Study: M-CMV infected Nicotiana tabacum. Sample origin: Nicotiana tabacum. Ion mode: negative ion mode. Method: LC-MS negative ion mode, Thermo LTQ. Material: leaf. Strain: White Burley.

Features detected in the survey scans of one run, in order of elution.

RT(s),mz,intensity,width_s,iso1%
378,456.7,5.9e2,6,-
378,364.3,5.5e2,4,-
378,224.1,4.5e2,15,-
379,228.8,3.4e3,11,-
379,359.0,6.8e2,7,-
379,384.8,6.6e2,9,-
379,470.4,4.9e2,3,-
379,368.6,4.7e2,4,-
379,203.0,4.5e2,16,-
379,108.1,4.3e2,4,-
379,250.8,2.6e3,9,20
379,334.7,1.5e3,7,28
379,286.6,9.9e2,9,-
379,433.2,6.8e2,5,-
379,333.9,5.5e2,3,-
379,389.8,5.1e2,5,-
380,484.6,1.4e3,6,-
380,439.9,6.4e2,7,-
380,431.0,5.0e2,5,-
380,418.0,4.8e2,3,-
380,458.8,4.3e2,6,-
380,438.8,4.1e2,5,-
380,313.0,7.5e2,11,-
380,429.8,4.1e2,3,-
381,160.2,1.2e3,22,-
381,348.2,9.1e2,4,-
381,230.0,6.4e2,15,-
381,412.8,4.5e2,14,-
381,198.0,1.4e3,23,-
381,378.8,7.9e2,7,-
381,386.8,6.1e2,8,-
381,296.5,5.8e2,8,-
381,365.2,5.3e2,9,-
381,363.8,4.5e2,6,-
381,427.3,4.3e2,3,-
381,441.7,4.2e2,5,-
381,450.9,4.1e2,8,-
382,399.7,6.3e2,6,-
382,352.7,5.6e2,3,-
382,434.2,4.8e2,4,-
382,339.1,4.7e2,12,-
382,82.1,4.5e2,3,-
382,204.2,4.1e2,6,-
382,402.9,5.5e2,6,-
382,309.1,5.2e2,10,-
382,305.1,4.4e2,15,-
383,191.1,1.2e3,29,-
383,325.1,5.4e2,6,-
383,300.2,4.5e2,4,-
383,238.2,4.2e2,6,-
383,250.2,1.3e3,13,-
383,252.5,6.7e2,12,-
383,209.0,6.6e2,21,-
384,316.8,6.2e2,13,-
384,432.9,5.5e2,3,-
384,207.0,1.0e3,17,-
384,200.1,8.0e2,24,-
384,215.1,5.4e2,22,-
384,395.0,5.2e2,9,-
384,314.1,4.3e2,11,-
385,156.2,9.2e2,29,-
385,195.0,6.7e2,17,-
385,353.0,5.4e2,5,-
385,315.9,4.4e2,15,-
385,314.9,9.0e2,18,-
385,272.4,6.5e2,5,-
385,300.9,5.7e2,11,-
385,339.6,5.3e2,3,-
385,261.1,5.1e2,19,-
385,364.6,4.8e2,11,-
386,210.0,5.0e2,22,-
387,346.8,4.1e2,10,-
387,170.1,1.1e3,29,-
388,88.2,2.8e3,24,-
388,264.1,7.8e2,11,-
388,228.1,6.6e2,14,-
388,204.2,4.2e2,9,-
389,272.7,5.9e2,6,23
389,86.3,1.7e3,11,-
390,178.2,1.1e3,35,-
390,236.9,1.1e3,28,-
390,206.2,7.5e2,13,-
391,236.2,6.6e2,9,-
392,280.5,5.4e2,5,-
393,110.1,5.7e2,38,-
395,90.2,2.7e3,32,-
395,108.1,6.5e2,39,-
399,193.0,1.0e3,43,-
399,317.6,6.3e2,16,-
400,192.2,7.1e2,7,-
405,222.2,8.9e2,7,-
406,82.5,7.4e2,4,-
418,111.1,1.1e3,18,-
420,90.2,1.7e3,11,-
421,300.9,4.1e2,17,-
424,178.3,9.8e2,4,-
429,317.7,5.6e2,5,-
437,222.0,4.8e2,10,-
438,258.4,4.2e2,12,-
439,90.3,1.5e3,4,-
